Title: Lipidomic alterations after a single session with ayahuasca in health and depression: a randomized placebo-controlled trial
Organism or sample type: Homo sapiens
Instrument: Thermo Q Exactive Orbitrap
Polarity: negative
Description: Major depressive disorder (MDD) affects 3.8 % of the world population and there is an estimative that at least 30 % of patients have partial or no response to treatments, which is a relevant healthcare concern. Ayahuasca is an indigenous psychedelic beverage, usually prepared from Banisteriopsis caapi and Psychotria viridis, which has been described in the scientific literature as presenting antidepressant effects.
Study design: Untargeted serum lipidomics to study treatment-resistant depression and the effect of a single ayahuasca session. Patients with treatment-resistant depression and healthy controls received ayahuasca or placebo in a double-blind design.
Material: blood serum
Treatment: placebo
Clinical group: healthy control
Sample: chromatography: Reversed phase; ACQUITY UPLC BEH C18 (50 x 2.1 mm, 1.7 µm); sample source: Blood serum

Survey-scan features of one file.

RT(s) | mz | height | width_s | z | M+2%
792 | 364.9786 | 3.7e5 | 11 | - | -
792 | 338.9371 | 3.4e5 | 14 | - | -
792 | 307.9975 | 2.7e5 | 15 | - | -
792 | 257.0519 | 2.7e5 | 17 | - | -
792 | 216.9885 | 2.4e5 | 4 | - | -
792 | 343.1400 | 2.4e5 | 6 | - | -
792 | 397.3321 | 2.0e5 | 7 | - | -
792 | 391.1977 | 1.6e5 | 8 | - | -
793 | 361.2232 | 2.2e5 | 14 | - | -
793 | 629.9931 | 1.7e5 | 6 | - | -
794 | 551.0322 | 3.6e5 | 11 | - | -
794 | 602.9737 | 3.6e5 | 10 | - | -
794 | 241.0708 | 3.5e5 | 36 | - | -
794 | 125.0431 | 3.5e5 | 18 | - | -
794 | 229.0716 | 2.3e5 | 8 | - | -
794 | 282.9756 | 1.9e5 | 5 | - | -
794 | 414.9231 | 4.4e5 | 19 | - | -
794 | 141.0214 | 4.2e5 | 25 | - | -
794 | 615.3237 | 4.0e5 | 9 | - | -
794 | 100.9336 | 3.9e5 | 43 | - | -
794 | 199.0454 | 3.4e5 | 38 | - | -
794 | 250.9814 | 3.0e5 | 15 | - | -
794 | 416.9202 | 2.9e5 | 14 | - | -
794 | 496.9263 | 2.6e5 | 9 | - | -
794 | 376.9537 | 2.5e5 | 11 | - | -
794 | 383.2803 | 2.5e5 | 6 | - | -
794 | 255.0487 | 2.4e5 | 13 | - | -
794 | 359.2077 | 2.4e5 | 9 | - | -
794 | 122.0611 | 2.4e5 | 17 | - | -
794 | 365.9559 | 2.4e5 | 15 | - | -
794 | 419.2283 | 2.2e5 | 11 | - | -
794 | 264.1606 | 2.2e5 | 9 | - | -
794 | 255.1601 | 2.1e5 | 7 | - | -
795 | 444.9846 | 4.4e5 | 13 | - | -
795 | 742.5389 | 4.0e5 | 14 | - | -
795 | 441.9423 | 3.0e5 | 16 | - | -
795 | 546.0185 | 3.0e5 | 19 | - | -
795 | 313.1292 | 3.0e5 | 9 | - | -
795 | 429.2491 | 3.0e5 | 16 | - | -
795 | 547.3117 | 2.8e5 | 11 | - | -
795 | 526.9874 | 2.7e5 | 8 | - | -
795 | 479.3231 | 2.7e5 | 4 | - | -
795 | 225.0380 | 2.6e5 | 8 | - | -
795 | 303.1815 | 2.5e5 | 6 | - | -
795 | 340.9342 | 2.4e5 | 11 | - | -
795 | 207.0661 | 2.1e5 | 6 | - | -
795 | 242.0282 | 1.9e5 | 9 | - | -
795 | 449.0974 | 1.8e5 | 8 | - | -
795 | 211.1340 | 1.8e5 | 6 | - | -
796 | 373.0103 | 4.7e5 | 13 | - | -
796 | 239.0536 | 4.5e5 | 11 | - | -
796 | 193.9619 | 3.6e5 | 29 | - | -
796 | 203.0092 | 3.2e5 | 13 | - | -
796 | 334.9174 | 3.0e5 | 17 | - | -
796 | 937.8962 | 2.4e5 | 10 | - | -
796 | 131.0713 | 2.1e5 | 6 | - | -
796 | 503.2861 | 1.8e5 | 6 | - | -
797 | 241.0565 | 2.7e5 | 8 | - | -
797 | 215.1652 | 2.6e5 | 11 | - | -
797 | 385.0431 | 2.2e5 | 9 | - | -
797 | 257.2122 | 1.9e5 | 3 | - | -
797 | 225.9945 | 3.6e5 | 16 | - | -
797 | 389.0766 | 3.1e5 | 22 | - | -
797 | 286.0030 | 3.1e5 | 49 | - | -
797 | 358.9460 | 2.3e5 | 13 | - | -
797 | 376.1957 | 2.0e5 | 6 | - | -
798 | 656.9650 | 3.7e5 | 7 | - | -
798 | 314.9279 | 2.9e5 | 7 | - | -
798 | 751.5467 | 2.7e5 | 7 | - | -
798 | 315.0399 | 2.4e5 | 4 | - | -
798 | 277.9360 | 2.2e5 | 7 | - | -
799 | 254.9610 | 4.2e5 | 16 | - | -
799 | 158.1266 | 3.9e5 | 11 | - | -
799 | 208.9346 | 3.9e5 | 16 | - | -
799 | 547.9897 | 3.4e5 | 16 | - | -
799 | 199.0612 | 3.2e5 | 11 | - | -
799 | 396.9309 | 3.0e5 | 8 | - | -
799 | 709.0209 | 2.8e5 | 9 | - | -
799 | 357.9682 | 2.2e5 | 21 | - | -
799 | 301.0020 | 2.2e5 | 6 | - | -
799 | 242.2206 | 2.1e5 | 9 | - | -
799 | 216.9837 | 2.0e5 | 5 | - | -
799 | 473.2763 | 1.9e5 | 6 | - | -
799 | 178.9429 | 4.4e5 | 14 | - | -
799 | 169.0506 | 4.0e5 | 22 | - | -
799 | 209.0672 | 4.0e5 | 34 | - | -
799 | 580.9692 | 3.6e5 | 12 | - | -
799 | 258.9841 | 3.5e5 | 22 | - | -
799 | 402.9975 | 3.3e5 | 10 | - | -
799 | 418.9683 | 3.1e5 | 14 | - | -
799 | 140.9723 | 3.1e5 | 18 | - | -
799 | 361.1871 | 2.2e5 | 6 | - | -
799 | 455.0137 | 2.2e5 | 7 | - | -
799 | 194.9886 | 1.8e5 | 16 | - | -
799 | 448.0370 | 1.6e5 | 7 | - | -
800 | 216.9172 | 4.7e5 | 13 | - | -
800 | 483.0013 | 3.6e5 | 13 | - | -
800 | 385.0020 | 3.3e5 | 22 | - | -
800 | 416.9738 | 3.3e5 | 17 | - | -
800 | 818.5909 | 3.3e5 | 25 | 1 | -
